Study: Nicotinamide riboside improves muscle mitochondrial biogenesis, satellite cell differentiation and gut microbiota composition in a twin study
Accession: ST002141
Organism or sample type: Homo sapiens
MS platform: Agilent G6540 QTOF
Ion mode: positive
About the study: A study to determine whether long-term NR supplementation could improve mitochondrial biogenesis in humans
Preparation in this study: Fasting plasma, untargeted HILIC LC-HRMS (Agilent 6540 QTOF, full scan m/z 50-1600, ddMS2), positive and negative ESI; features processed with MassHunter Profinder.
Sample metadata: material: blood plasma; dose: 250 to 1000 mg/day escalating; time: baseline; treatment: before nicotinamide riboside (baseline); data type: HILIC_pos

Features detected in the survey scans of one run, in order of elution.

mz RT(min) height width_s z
468.088 6.69 4.6e2 10 -
242.223 6.69 4.6e2 28 -
421.995 6.69 4.4e2 4 -
103.050 6.69 4.4e2 15 -
419.998 6.70 1.4e3 15 -
227.175 6.70 8.0e2 17 -
398.978 6.70 7.7e2 7 -
325.199 6.70 5.8e2 9 -
145.077 6.70 4.4e2 11 -
399.982 6.70 4.0e2 13 -
436.341 6.71 1.1e3 10 -
112.039 6.71 4.9e2 3 -
322.285 6.71 4.5e2 6 -
385.348 6.71 4.4e2 6 -
276.196 6.72 8.9e2 25 -
746.963 6.72 8.3e2 13 -
171.075 6.72 7.7e2 6 -
145.986 6.72 6.4e2 16 -
726.985 6.72 6.0e2 11 -
198.161 6.72 4.3e2 8 -
617.030 6.73 8.1e2 2 1
562.086 6.73 7.3e2 3 -
395.996 6.73 4.5e2 11 -
147.056 6.73 4.5e2 6 -
597.046 6.73 4.4e2 2 -
333.301 6.73 4.4e2 7 -
162.125 6.73 4.0e2 8 -
599.048 6.73 3.8e2 2 -
563.092 6.74 1.4e3 3 -
455.138 6.74 1.3e3 2 -
189.087 6.74 1.3e3 4 -
585.073 6.74 1.2e3 2 -
595.046 6.74 1.1e3 2 -
261.118 6.74 7.2e2 3 -
565.566 6.74 5.6e2 17 -
143.082 6.74 5.3e2 5 -
116.070 6.74 4.4e2 6 -
607.056 6.74 4.3e2 2 -
469.391 6.74 3.8e2 7 -
420.999 6.75 5.8e2 21 -
